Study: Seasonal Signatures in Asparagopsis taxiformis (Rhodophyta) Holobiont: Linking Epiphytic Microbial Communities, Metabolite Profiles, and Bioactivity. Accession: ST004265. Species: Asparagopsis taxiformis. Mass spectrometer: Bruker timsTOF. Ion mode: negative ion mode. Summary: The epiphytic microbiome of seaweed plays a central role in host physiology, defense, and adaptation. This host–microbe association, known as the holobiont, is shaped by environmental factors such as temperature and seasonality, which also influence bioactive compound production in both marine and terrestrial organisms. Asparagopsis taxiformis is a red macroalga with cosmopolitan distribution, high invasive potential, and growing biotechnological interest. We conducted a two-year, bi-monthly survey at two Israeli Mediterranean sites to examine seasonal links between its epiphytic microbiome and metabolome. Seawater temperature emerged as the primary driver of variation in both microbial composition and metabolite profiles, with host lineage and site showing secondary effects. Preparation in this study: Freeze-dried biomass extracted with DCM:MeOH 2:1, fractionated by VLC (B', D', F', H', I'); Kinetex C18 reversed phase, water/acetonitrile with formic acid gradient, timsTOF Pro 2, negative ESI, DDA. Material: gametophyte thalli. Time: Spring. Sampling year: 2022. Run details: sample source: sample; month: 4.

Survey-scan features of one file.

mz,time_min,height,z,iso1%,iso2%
560.7144,6.85,3.2e4,1,12,-
654.6480,6.85,2.8e4,1,13,64
364.8854,6.85,2.7e4,1,13,46
160.8430,6.85,2.1e4,-,-,-
652.6500,6.85,1.9e4,1,12,-
566.7079,6.85,1.6e4,-,-,-
362.8873,6.85,1.4e4,-,-,-
448.8077,6.85,1.4e4,-,-,-
442.8135,6.85,1.4e4,-,-,-
572.7409,6.85,1.1e4,-,-,-
162.8409,6.85,1.0e4,-,-,-
158.8451,6.85,1.0e4,-,-,-
294.8437,6.85,8.6e3,-,-,-
574.7394,6.85,8.4e3,-,-,-
282.9611,6.85,7.9e3,-,-,-
570.7431,6.85,7.7e3,-,-,-
558.7165,6.85,7.6e3,-,-,-
284.9594,6.85,7.6e3,-,-,-
514.6997,6.85,7.2e3,-,-,-
464.8197,6.85,7.2e3,-,-,-
496.8062,6.89,2.1e4,1,15,89
129.0193,6.89,1.2e4,-,-,-
494.8085,6.89,8.0e3,-,-,-
311.1689,6.92,2.0e4,1,19,-
678.5912,6.92,9.6e3,1,34,83
472.9791,6.92,7.4e3,-,-,-
742.5234,6.94,1.3e4,-,-,-
444.2390,6.94,1.0e4,-,-,-
740.5253,6.94,9.1e3,-,-,-
293.2124,6.94,8.8e3,-,-,-
591.0475,6.97,3.5e4,1,24,5
276.7994,6.97,2.8e4,-,-,-
744.5216,6.97,8.2e3,-,-,-
613.0293,6.97,7.7e3,1,26,-
309.1741,6.99,1.7e4,-,-,-
199.1704,7.02,1.4e6,1,14,1
542.7310,7.02,3.1e4,1,14,72
315.0239,7.02,3.0e4,1,17,96
540.7333,7.02,2.3e4,-,-,-
589.1305,7.02,9.2e3,-,-,-
